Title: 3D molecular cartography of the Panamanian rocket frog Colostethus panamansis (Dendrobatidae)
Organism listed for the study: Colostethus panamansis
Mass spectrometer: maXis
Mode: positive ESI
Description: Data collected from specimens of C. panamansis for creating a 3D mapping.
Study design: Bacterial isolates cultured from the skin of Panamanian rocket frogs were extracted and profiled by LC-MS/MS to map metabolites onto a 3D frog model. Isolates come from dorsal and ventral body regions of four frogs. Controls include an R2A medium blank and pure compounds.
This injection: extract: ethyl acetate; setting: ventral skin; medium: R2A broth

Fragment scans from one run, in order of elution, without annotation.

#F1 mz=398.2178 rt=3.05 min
peak_mz int
110.0714 100
223.1543 88
178.1341 64
251.1485 21
263.0868 10
206.1317 8
224.1548 7
148.0631 7
179.1372 5
111.0725 5
261.1392 5
138.0606 5

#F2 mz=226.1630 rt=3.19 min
peak_mz int
209.1282 100
125.0712 71
154.0720 48
181.1312 17
210.1310 15
126.0711 15
202.9669 9
155.0743 6
212.9527 6
98.0578 4
153.0650 4
184.9541 4

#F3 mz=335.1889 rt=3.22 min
peak_mz int
159.1120 100
189.0869 28
148.0596 17
209.0901 13
181.0961 11
112.0533 11
253.1188 11
197.1066 10
250.1302 9
175.1138 8
207.1137 7
172.1020 7
247.1333 7
110.0740 7
307.1666 6
324.1710 6
114.0895 6
160.1116 6
187.1145 6
325.1649 6
251.1157 5
326.6708 5
181.1298 5
180.0241 5
149.0582 5
226.1090 4
214.1285 4
206.1040 4
301.1417 4

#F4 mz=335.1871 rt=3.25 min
peak_mz int
159.1134 100
189.0874 81
209.0919 30
148.0629 23
197.1071 23
268.1466 21
129.1004 20
307.1653 18
181.1008 17
324.1733 17
251.1198 17
159.0770 16
172.1067 14
253.1181 13
102.0558 13
187.1082 13
325.1647 13
212.1126 13
240.1414 13
277.1484 13
241.1354 12
96.0451 11
213.0910 10
195.0859 10
266.1101 10
268.1003 10
227.1393 10
285.1389 10
175.1189 10
136.0767 10
130.0842 10
190.0864 9
242.1232 9
114.0936 9
223.1211 8
248.1240 8

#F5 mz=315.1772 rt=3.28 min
peak_mz int
187.1085 100
127.0862 88
155.0829 42
175.1203 31
129.1026 29
143.1138 29
244.1260 20
272.1750 18
141.1069 18
156.0835 17
275.2181 16
197.0954 15
258.1477 15
151.0961 14
209.0979 14
226.1205 13
254.1250 13
260.1360 13
258.1804 13
140.0829 12
198.1329 12
223.1094 12
143.0810 12
257.1744 11
268.1611 11
100.0782 11
225.0831 10
112.0474 10
101.0707 10
232.1395 10
187.0659 9
217.0849 9
146.0902 9
181.0657 9
255.1213 9
96.0422 9

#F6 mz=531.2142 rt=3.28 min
peak_mz int
226.1567 100
209.1280 90
227.1603 14
112.0503 9
210.1387 8
204.1365 7
129.1038 7
210.1227 7
529.2513 6
306.0366 6
262.1475 6
189.0851 6
398.1552 5
347.1548 5
306.0664 5
258.1436 4
395.1433 4
328.0462 4
205.0481 4
262.1011 4

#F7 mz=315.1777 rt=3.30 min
peak_mz int
187.1079 100
127.0867 58
155.0841 38
188.1117 24
129.1028 23
244.1370 20
175.1223 19
272.1710 17
143.1175 17
311.1504 14
112.0888 12
141.1004 11
110.0694 11
148.0526 11
226.1252 10
128.0935 10
158.0913 10
235.1129 10
258.1440 10
232.1416 8
176.1173 8
156.0643 8
163.0914 8
224.1378 8
99.0453 7
255.1498 7
243.1252 7
269.1369 7
237.0612 7
143.0816 7
157.0595 6
213.9753 6
302.1602 6
121.0444 6
280.9832 6
206.1366 6

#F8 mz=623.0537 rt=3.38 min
peak_mz int
540.0092 100
558.0181 38
477.9870 32
393.9715 27
455.9883 20
475.9899 20
413.9768 15
331.9555 15
415.9677 15
541.0132 14
351.9645 8
287.9465 7
395.9649 7
289.9488 6
559.0256 6
353.9577 6
391.9737 6
291.9380 6
269.9353 6
457.9783 6
125.9916 5
329.9590 5
373.9598 5
478.9735 5

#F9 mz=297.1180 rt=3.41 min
peak_mz int
136.0753 100
119.0484 43
137.0768 17
203.9717 12
110.0657 11
210.0951 11
180.0789 10
110.0776 10
156.0421 10
186.0681 10
189.1162 9
118.0674 9
266.1423 8
157.0954 8
214.1303 8
187.9789 8
126.0550 8
268.1686 8
226.1167 8
170.0280 7
151.0911 7
169.0596 7
123.0538 7
130.0487 7
160.9735 7
195.0852 7
250.1343 7
127.0545 7
170.0485 7
194.0391 7
214.0621 7
109.0764 7
207.0645 7
248.1989 7
282.0580 7
190.9686 7

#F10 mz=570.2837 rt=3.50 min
peak_mz int
189.0910 100
268.1466 44
112.0458 42
513.2377 29
190.0767 29
365.1625 29
127.0909 28
131.0899 27
308.1519 27
240.1530 26
238.1316 24
215.1195 20
439.1364 20
327.0972 20
384.1836 20
325.1536 19
266.1284 19
247.1080 19
342.1600 19
190.1004 19
382.1757 18
268.1181 18
228.1404 18
241.1617 18
171.0816 18
179.0843 18
189.1220 18
493.2228 17
280.1622 17
155.0972 17
208.1025 17
175.1273 16
498.1666 16
514.2324 16
200.9841 16
505.2837 16

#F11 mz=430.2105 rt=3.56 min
peak_mz int
260.1246 100
189.0896 48
317.1439 28
171.0796 26
157.1006 25
143.0825 25
127.0863 23
185.0897 19
169.0947 16
244.0965 15
337.1491 15
155.0763 14
173.0832 14
299.1373 14
395.1981 14
129.1046 14
199.0683 13
347.1813 13
198.1269 13
204.1316 12
226.1217 12
183.0699 12
327.1716 12
173.0443 11
172.0789 11
173.0605 11
428.2426 11
158.0980 11
272.1352 11
163.0788 10
156.1590 10
101.0729 9
281.1021 9
99.9610 9
216.1078 9
204.0969 9

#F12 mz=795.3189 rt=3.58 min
peak_mz int
665.2253 100
786.7756 91
777.7750 80
758.2877 78
786.2901 72
696.7347 50
714.2693 50
768.2611 49
777.2690 47
749.2700 45
732.2662 42
470.2000 41
665.7509 40
700.2490 39
715.7531 38
746.2730 37
175.0051 37
674.2293 35
692.2433 35
773.2834 34
604.3322 33
756.2605 33
755.7559 32
681.2454 31
656.7102 31
749.8066 31
112.0753 31
745.7560 31
690.2772 30
774.7918 30
637.2465 29
650.7469 29
656.2352 29
793.3171 29
520.6006 28
678.2537 28

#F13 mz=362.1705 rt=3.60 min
peak_mz int
263.0878 100
130.0498 51
217.0820 49
148.0577 44
152.0557 15
102.0534 15
264.0884 11
165.0510 10
245.0785 10
182.0465 8
136.0729 8
245.1152 7
215.1081 7
164.0304 7
110.0696 7
133.0647 7
228.0542 6
218.0876 5
148.0049 5
149.0636 5
173.1306 5
200.0719 4
246.1145 4
187.0533 4
111.0395 4
149.0457 4
255.1026 4
276.1827 4
197.0935 4
180.0612 4
199.1008 4
231.1397 4

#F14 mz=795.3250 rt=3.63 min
peak_mz int
777.2922 100
786.2916 92
786.7667 87
786.8228 82
768.2656 67
755.2784 60
764.2231 59
777.7731 56
656.7312 52
718.2827 52
705.7490 50
768.7467 50
370.1349 49
742.2421 49
759.3190 48
759.7644 47
773.3004 47
778.2897 47
731.7874 47
531.1851 46
651.2303 46
719.2034 46
656.2059 46
787.2952 45
773.7835 43
700.2846 41
758.2906 40
652.7792 39
705.2739 39
749.2726 39
616.2697 38
637.2218 38
145.0509 38
286.1388 38
768.8030 37
429.1508 36

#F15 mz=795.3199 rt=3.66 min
peak_mz int
777.2729 100
787.2747 65
786.2601 56
786.7804 49
362.1485 43
674.7618 41
777.7817 41
756.2750 40
768.2817 38
773.2725 37
764.2827 36
764.7717 36
433.2278 35
611.1122 35
714.2394 35
718.2931 34
700.2607 31
742.7565 31
690.2795 31
777.7336 31
693.2361 30
535.1746 30
774.2596 29
175.0056 29
694.2661 28
769.3086 28
696.3236 28
531.1000 27
573.1471 27
644.0113 27
692.2697 27
705.2536 27
231.0960 27
173.0995 27
188.0919 27
531.1871 27

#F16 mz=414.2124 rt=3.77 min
peak_mz int
189.0867 100
286.1393 61
209.1292 29
226.1553 27
287.1473 14
127.0851 14
226.1148 10
244.1297 7
343.1720 7
155.0757 6
190.0867 6
211.1057 5
110.0657 4

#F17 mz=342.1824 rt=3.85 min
peak_mz int
245.1115 100
187.1085 22
246.1137 16
129.1048 11
126.0524 11
118.0886 10
157.1082 8
185.0940 8
239.0945 8
305.2122 7
139.0649 7
128.0625 7
155.0804 7
180.1098 7
173.1001 7
192.0752 7
248.0666 7
141.0994 6
196.1120 6
98.0565 6
156.1123 6
256.0748 6
262.1507 6
322.1555 6
195.1172 6
136.0766 6
130.0533 6
203.9433 6
213.0824 6
243.0524 6
189.0849 6
112.0849 6
175.1111 6
225.0830 6
184.1326 5
332.0769 5

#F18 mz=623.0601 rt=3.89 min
peak_mz int
540.0112 100
477.9943 37
558.0198 33
475.9976 21
455.9902 21
393.9756 15
413.9836 14
541.0132 13
415.9762 12
331.9565 10
351.9653 9
289.9475 8
478.9874 7
291.9463 5
559.0215 5
457.9873 5
373.9642 4

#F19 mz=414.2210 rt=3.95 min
peak_mz int
189.0854 100
286.1377 51
127.0868 19
155.0817 18
226.1531 16
209.1308 13
190.0872 8
287.1429 7
129.0633 6
115.0870 6
158.0894 5
215.1045 5
181.1276 5
244.1376 4
288.1341 4

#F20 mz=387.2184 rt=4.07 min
peak_mz int
217.1169 100
274.1413 23
256.1344 20
143.0810 18
155.0815 16
171.0608 13
276.1678 12
218.1081 12
171.0816 11
175.1184 9
173.0651 9
240.1277 7
127.0781 7
238.1195 7
207.1106 6
209.1303 6
129.0958 6
268.1252 6
258.1142 6
187.0688 6
353.2090 6
300.6842 5
226.0806 5
159.9951 5
194.1228 5
369.1756 4
383.2406 4
242.1069 4
211.0743 4
244.9345 4
298.0894 4
260.1191 4
330.1617 4
211.1427 4
156.1235 4
223.0829 4

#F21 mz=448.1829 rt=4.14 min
peak_mz int
302.1007 100
173.0531 98
187.0719 61
145.0590 58
274.1025 48
173.1272 45
102.0526 44
183.0749 34
284.0959 34
155.0831 33
159.0745 31
258.1100 29
147.0743 25
256.0884 24
373.1394 24
201.0911 23
327.1478 21
141.0668 20
315.1203 20
174.0570 20
238.0854 19
127.0526 18
124.0360 17
199.0721 15
170.0440 15
303.0938 14
130.0526 13
134.0401 12
309.1138 12
155.0501 12
128.0320 11
221.0588 11
145.0992 10
185.0882 10
201.0650 10
157.0976 10

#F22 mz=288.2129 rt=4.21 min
peak_mz int
175.1189 100
271.1685 35
112.0891 29
228.1724 24
229.1532 21
116.0735 19
212.1298 18
225.1685 14
115.0852 13
166.1233 13
140.0769 11
185.0557 11
130.0961 10
254.1496 10
272.1837 10
230.1486 9
182.1649 9
123.0727 9
208.1370 8
110.0680 7
158.0968 7
143.1104 6
259.0626 6
185.1285 6
209.1317 6
114.1061 6
129.1006 5
170.1041 5
207.1208 5
157.1073 5
178.0648 5
141.1073 5
154.0630 5
223.1706 5
124.0874 5
96.0070 5

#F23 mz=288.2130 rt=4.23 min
peak_mz int
175.1199 100
271.1801 56
112.0877 52
229.1615 34
158.0953 31
272.1857 23
228.1751 22
212.1226 20
225.1631 17
166.1229 16
129.1005 15
176.1127 15
255.1499 10
112.0504 10
183.1542 10
168.1313 9
244.1850 9
254.1451 9
127.0852 8
130.0889 8
156.1089 8
110.0930 8
99.0552 8
98.0593 7
140.0824 7
257.1341 7
165.1118 7
225.0929 7
149.0847 7
168.0979 7
186.0743 7
205.0144 7
118.0598 6
116.0628 6
122.0710 6
243.1814 6

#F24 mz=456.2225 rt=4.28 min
peak_mz int
286.1405 100
189.0871 82
171.0778 58
190.0915 22
143.0811 20
155.0828 20
287.1374 12
343.1646 9
211.1053 8
127.0854 8
213.0838 6
238.1553 6
172.0791 6
245.0766 5
288.1481 5
199.0721 5
268.1323 5
171.1100 5
225.0848 4
207.1184 4

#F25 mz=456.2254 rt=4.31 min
peak_mz int
189.0877 100
286.1410 89
171.0766 61
143.0805 41
127.0801 19
287.1426 18
268.1342 13
155.0852 12
190.0876 12
129.1049 11
211.1120 10
158.0947 9
343.1725 9
381.1725 8
113.0366 7
172.0739 7
175.1271 6
305.1572 6
281.1255 6
325.1832 5
137.0478 5
301.1487 5
136.0736 5
214.0919 5
187.0775 4
223.0206 4
225.0907 4
358.1646 4
168.0041 4
142.0521 4
152.0802 4
198.0665 4
180.0768 4
209.0958 4
242.0882 4
138.0655 4

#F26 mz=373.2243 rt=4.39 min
peak_mz int
230.1484 100
155.1182 38
173.1261 33
129.1022 25
329.2222 21
195.1162 19
147.1143 17
231.1527 15
212.1425 15
130.0857 14
167.1174 13
183.1192 11
213.1278 10
230.1181 10
243.0305 9
203.1062 8
168.1181 8
175.1225 8
192.0467 8
110.0779 8
110.0910 7
202.0822 7
339.1522 6
155.0766 6
308.1493 6
105.0363 6
187.1179 6
225.0965 6
255.8014 6
240.1380 6
173.0802 5
246.0662 5
229.1492 5
337.7034 5
113.0394 5
252.0618 5

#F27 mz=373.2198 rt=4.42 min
peak_mz int
230.1483 100
155.1187 24
329.2157 16
98.0987 15
129.1016 15
183.1099 13
231.1523 12
173.1265 12
130.0492 12
227.1076 12
214.1189 12
203.1037 11
213.1226 11
212.1337 11
156.1116 10
147.1129 10
195.1152 8
114.0552 7
187.1072 7
157.1107 7
199.1097 7
127.0853 7
169.0903 6
185.0898 6
147.0725 6
232.1541 6
209.1006 6
128.0752 5
244.1274 5
191.9720 5
141.1014 5
166.0639 5
216.0251 5
117.0635 5
101.1090 5
294.1279 5

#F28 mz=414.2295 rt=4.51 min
peak_mz int
209.0959 100
343.1594 83
217.0853 83
129.1054 80
147.0741 77
181.0981 68
155.0863 58
268.1317 52
251.1256 51
342.1341 50
244.1299 46
152.0774 45
251.1047 44
213.0791 42
223.1155 39
241.1209 38
230.1105 38
106.0526 36
127.0830 35
140.0790 35
380.1559 35
141.0990 34
115.0912 34
183.0743 34
308.1263 34
196.0724 33
223.0748 32
240.1426 30
286.1501 30
274.6953 29
262.1251 29
141.0674 29
211.1131 29
355.1709 29
397.1346 28
206.1004 28

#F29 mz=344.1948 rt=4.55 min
peak_mz int
169.1344 100
247.1300 35
197.1295 27
148.0601 24
170.1381 10
189.0888 9
280.1112 9
183.1517 7
130.0523 7
136.0806 7
326.1248 6
127.0871 6
248.1341 5
129.1024 5
123.0452 5
281.1227 5
172.0933 4
112.0418 4
300.0471 4
316.0378 4
308.1271 4
100.0780 4

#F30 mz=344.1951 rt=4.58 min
peak_mz int
169.1333 100
148.0605 24
197.1288 21
247.1267 19
280.1090 7
189.0843 7
130.0434 6
165.0535 6
198.1263 5
170.1256 5
110.0704 4
129.1019 4

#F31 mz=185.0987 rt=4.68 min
peak_mz int
111.0941 100
114.0519 87
168.0682 33
95.0605 26
112.1028 19
167.0860 16
118.0660 16
158.1093 14
157.1018 14
150.9616 14
124.1144 13
113.0651 12
135.9565 12
121.0701 12
134.0950 11
169.0469 11
109.0790 11
166.9525 11
139.0989 11
140.0716 11
146.0556 10
157.1213 10
115.0604 10
148.9798 10
183.1169 10
123.0963 10
127.0501 10
183.0808 10
169.1053 9
136.0606 9

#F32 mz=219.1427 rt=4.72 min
peak_mz int
130.0665 100
158.0586 69
132.0459 42
157.0755 42
175.0808 11
203.0909 11
151.0887 9
131.0721 7
131.0391 6
183.9265 5
120.0693 5
126.0987 5
136.9304 5
147.1107 5
100.0742 5
115.0593 5
135.0717 5
110.0714 5
111.0564 4
106.0633 4
132.0792 4

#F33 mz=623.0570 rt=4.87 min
peak_mz int
540.0071 100
477.9902 39
558.0182 32
475.9928 23
393.9715 23
455.9885 19
413.9772 15
415.9747 14
331.9533 12
351.9603 12
541.0096 11
457.9873 8
289.9433 7
287.9487 6
353.9559 5
269.9401 5
395.9689 5
478.9829 4
559.0214 4
290.9279 4
291.9395 4
311.9477 4
125.9922 4

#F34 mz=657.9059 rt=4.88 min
peak_mz int
350.8959 100
270.9315 67
381.9591 37
332.8864 22
252.9203 20
234.9045 18
363.9497 18
301.9992 15
283.9811 13
270.8878 10
383.9639 8
655.9561 8
288.9346 6
364.7049 6
430.8521 6
256.9168 5
413.2134 5
218.9423 5
289.1180 5
380.1107 4
364.2060 4

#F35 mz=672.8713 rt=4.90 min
peak_mz int
185.0898 100
365.8634 51
347.8508 33
285.8960 14
445.8323 13
283.0683 9
379.9228 8
283.9384 8
378.9093 7
306.9148 6
298.9686 6
363.8628 6
377.9276 6
366.8658 5
267.8891 5
384.9170 5
521.1826 5
360.2417 5
331.1602 4
416.8653 4
186.0189 4
497.2766 4
196.9463 4
445.9247 4
253.1505 4

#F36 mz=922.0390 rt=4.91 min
peak_mz int
922.0273 100
430.8648 27
350.8913 24
431.2179 11
332.8879 9
632.2634 9
445.8165 9
430.2643 7
416.8589 6
246.1527 6
531.9409 6
532.2896 6
430.9155 6
529.2612 6
443.8153 6
564.7743 6
234.9215 6
130.0539 5
425.9778 5
375.1467 5
443.8456 5
516.7026 5
432.8045 5
432.9685 5
629.2637 5
320.8720 5
374.1403 5
399.8930 5
432.2352 5
596.6993 5
152.0280 5
435.1235 5
270.9282 5
386.1591 4
201.0842 4
239.1014 4

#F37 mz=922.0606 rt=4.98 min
peak_mz int
350.8954 100
430.8574 95
626.2907 32
355.0411 29
434.9967 29
244.1240 27
565.9624 27
217.1230 26
437.2054 26
477.7541 25
196.9634 23
443.2658 23
333.0967 22
445.8142 22
320.8945 22
298.0552 21
357.2628 21
241.0599 20
130.0573 19
436.8564 19
332.8784 19
432.8363 19
399.8941 18
222.1284 18
240.9041 18
325.1091 17
430.9898 17
532.2585 17
351.6915 17
367.8594 17
448.2963 17

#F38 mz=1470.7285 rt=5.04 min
peak_mz int
392.9161 100
490.8900 95
196.9612 82
588.8678 81
294.9409 75
784.8131 29
686.8517 29
299.0607 12
882.8107 10
228.0245 8
1176.7031 7
1274.7003 7
362.1629 5
98.9903 5
593.0323 5
980.7563 5
626.8406 5
980.8183 5
494.9674 5
267.2784 5
130.0500 4

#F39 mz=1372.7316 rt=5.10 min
peak_mz int
490.8860 100
392.9155 97
294.9398 91
196.9596 58
588.8776 48
686.8399 22
228.0296 10
299.0692 8
784.8414 7
201.0828 7
980.7634 7
183.0742 6
283.0654 5
295.9668 5
882.8364 4
397.0422 4

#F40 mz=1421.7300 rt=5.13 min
peak_mz int
196.9611 100
490.8959 63
294.9394 58
392.9122 52
588.8655 38
686.8616 31
251.1494 18
212.1035 13
784.8376 12
641.7825 10
130.0504 9
201.0869 9
521.9653 9
98.9897 8
490.8378 8
492.9090 8
687.1202 8
299.0833 8
689.0309 7
349.1598 7
326.0087 7
259.1088 7
839.0135 7
259.0893 6
228.0308 6
773.1568 6
486.0865 6
394.9028 6
882.8132 6
414.1955 6
615.3252 6
982.7687 6
537.0385 5
784.9338 5
980.7824 5
245.0592 5
